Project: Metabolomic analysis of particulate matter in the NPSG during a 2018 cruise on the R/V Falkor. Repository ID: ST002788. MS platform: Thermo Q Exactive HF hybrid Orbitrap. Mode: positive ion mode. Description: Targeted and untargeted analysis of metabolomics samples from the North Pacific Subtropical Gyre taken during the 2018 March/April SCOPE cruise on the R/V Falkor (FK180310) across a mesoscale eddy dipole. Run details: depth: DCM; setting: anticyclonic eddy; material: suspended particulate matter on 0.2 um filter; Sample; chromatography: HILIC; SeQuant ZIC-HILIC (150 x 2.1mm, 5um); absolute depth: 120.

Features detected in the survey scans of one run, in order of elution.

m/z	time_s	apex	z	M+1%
374.217	747	6.1e4	-	-
140.067	747	5.7e4	-	-
173.117	747	4.5e4	-	-
348.238	747	4.3e4	-	-
185.026	747	4.3e4	-	-
331.175	747	4.2e4	-	-
358.222	747	3.9e4	-	-
152.082	747	3.7e4	-	-
292.139	748	5.4e4	-	-
184.057	748	4.7e4	-	-
184.181	748	3.8e4	-	-
320.207	748	1.6e5	-	-
143.070	748	5.6e4	-	-
280.176	749	5.0e4	-	-
184.075	750	4.5e4	-	-
324.202	751	1.2e5	-	-
221.023	751	9.7e4	-	-
275.149	751	4.6e4	-	-
140.015	751	4.1e4	-	-
192.062	752	1.1e5	-	-
212.986	752	9.6e4	-	-
346.223	752	8.8e4	-	-
408.259	752	6.0e4	-	-
315.180	752	4.5e4	-	-
221.117	752	4.4e4	-	-
450.270	752	4.2e4	-	-
226.144	752	4.1e4	-	-
344.207	752	4.1e4	-	-
85.077	753	8.0e4	-	-
140.082	753	6.0e4	-	-
158.165	753	5.5e4	-	-
231.123	753	5.4e4	-	-
103.087	753	5.2e4	-	-
84.045	753	4.1e4	-	-
448.255	753	4.0e4	-	-
96.089	754	4.2e4	-	-
313.165	755	4.8e4	-	-
220.118	755	4.8e4	-	-
232.118	755	4.6e4	-	-
91.030	755	4.3e4	-	-
84.056	755	4.0e4	-	-
130.933	755	3.9e4	-	-
274.201	755	3.9e4	-	-
115.095	755	3.7e4	-	-
278.212	757	5.0e4	-	-
290.269	757	4.3e4	-	-
183.078	757	4.0e4	-	-
159.117	758	4.6e4	-	-
84.081	758	4.1e4	-	-
167.143	759	4.1e4	-	-
241.004	759	3.5e4	-	-
202.108	760	4.9e4	-	-
308.207	760	4.7e4	-	-
273.170	760	4.2e4	-	-
142.086	760	4.0e4	-	-
226.108	761	4.2e4	-	-
286.165	761	4.0e4	-	-
167.118	762	3.7e4	-	-
306.155	763	6.4e4	-	-
261.134	763	5.7e4	-	-
140.997	763	3.7e4	-	-
186.028	764	4.0e4	-	-
277.200	764	4.0e4	-	-
232.118	764	3.7e4	-	-
138.066	764	3.7e4	-	-
212.212	765	3.9e4	-	-
95.050	766	8.6e4	-	-
368.228	766	4.0e4	-	-
190.957	766	3.9e4	-	-
140.015	766	3.9e4	-	-
300.181	766	3.8e4	-	-
230.175	766	3.8e4	-	-
260.186	766	3.4e4	-	-
167.013	767	1.1e5	-	-
83.086	767	4.6e4	-	-
143.055	767	4.6e4	-	-
247.961	767	4.6e4	-	-
190.050	767	4.1e4	-	-
183.078	767	3.9e4	-	-
274.201	767	3.5e4	-	-
117.103	768	4.4e4	-	-
120.973	768	4.1e4	-	-
101.108	768	4.0e4	-	-
119.069	768	3.8e4	-	-
318.155	769	4.4e4	-	-
152.036	770	6.2e4	-	-
152.082	770	4.1e4	-	-
131.082	771	6.0e4	-	-
450.270	771	4.3e4	-	-
124.112	771	3.5e4	-	-
116.107	772	1.7e5	-	-
153.033	772	7.7e4	-	-
225.149	772	6.7e4	-	-
143.082	772	5.0e4	-	-
272.186	772	3.9e4	-	-
286.165	772	3.7e4	-	-
227.212	773	5.3e4	-	-
154.123	773	5.2e4	-	-
228.159	773	5.1e4	-	-
224.979	774	2.4e5	-	-
248.149	774	1.8e5	-	-
348.967	774	1.4e5	-	-
229.144	774	1.4e5	-	-
215.128	774	1.3e5	-	-
233.915	774	1.3e5	-	-
239.128	774	1.1e5	-	-
369.051	774	1.0e5	-	-
133.101	774	7.6e4	-	-
98.069	774	6.8e4	-	-
391.284	774	5.7e4	-	-
207.138	774	5.6e4	-	-
332.170	774	5.0e4	-	-
130.050	774	4.2e4	-	-
184.181	774	4.0e4	-	-
220.118	774	4.0e4	-	-
84.045	774	4.0e4	-	-
241.144	775	1.4e5	-	-
243.123	775	1.4e5	-	-
260.149	775	1.3e5	-	-
302.196	775	8.9e4	-	-
286.001	775	8.7e4	-	-
224.128	775	8.4e4	-	-
95.049	775	8.2e4	-	-
285.005	775	7.1e4	-	-
311.185	775	6.5e4	-	-
191.107	775	6.4e4	-	-
140.107	775	5.9e4	-	-
400.912	775	5.6e4	-	-
243.159	775	5.0e4	-	-
126.092	775	4.8e4	-	-
304.977	775	4.7e4	-	-
222.149	775	4.7e4	-	-
327.180	775	4.6e4	-	-
272.149	776	5.2e4	-	-
299.185	776	4.6e4	-	-
84.056	776	4.2e4	-	-
179.981	777	5.7e4	-	-
185.154	777	5.4e4	-	-
184.105	777	5.1e4	-	-
225.112	778	1.4e5	-	-
223.005	778	2.4e5	-	-
130.159	778	1.4e5	-	-
235.913	778	1.2e5	-	-
210.160	778	9.9e4	-	-
235.950	778	7.2e4	-	-
297.170	778	5.2e4	-	-
158.154	779	9.1e4	-	-
585.874	779	6.0e4	-	-
226.144	779	4.2e4	-	-
178.123	780	7.1e4	-	-
598.893	782	2.3e5	-	-
310.953	782	1.9e5	-	-
345.989	782	1.8e5	-	-
881.487	782	1.8e5	-	-
395.950	782	1.6e5	-	-
134.027	782	1.5e5	-	-
477.906	782	1.4e5	-	-
551.873	782	1.3e5	-	-
261.997	782	1.3e5	-	-
577.973	782	1.3e5	-	-
461.928	782	1.2e5	-	-
409.931	782	9.7e4	-	-
266.007	782	7.0e4	-	-
817.948	782	6.4e4	-	-
512.897	782	5.2e4	-	-
286.001	782	5.1e4	-	-
232.991	783	2.5e5	-	-
583.916	783	1.6e5	-	-
409.969	783	9.9e4	-	-
595.999	783	7.5e4	-	-
482.903	783	7.0e4	-	-
251.916	783	6.8e4	-	-
816.949	783	6.8e4	-	-
463.925	783	5.8e4	-	-
294.938	784	1.9e5	-	-
335.964	784	1.2e5	-	-
179.010	784	1.2e5	-	-
374.932	784	5.6e4	-	-
279.019	784	4.9e4	-	-
811.908	785	2.5e5	-	-
880.489	785	1.9e5	-	-
450.896	785	1.1e5	-	-
247.025	785	7.9e4	-	-
563.894	785	6.8e4	-	-
263.994	785	6.7e4	-	-
354.925	785	5.1e4	-	-
368.905	786	2.3e5	-	-
249.020	786	2.3e5	-	-
250.026	786	2.3e5	-	-
364.013	786	2.2e5	-	-
135.032	786	1.8e5	-	-
678.887	786	9.7e4	-	-
875.444	786	7.0e4	-	-
462.979	786	6.6e4	-	-
482.002	786	6.2e4	-	-
192.102	786	6.1e4	-	-
627.837	786	6.0e4	-	-
231.994	786	5.5e4	-	-
712.891	786	5.4e4	-	-
483.899	787	2.4e5	-	-
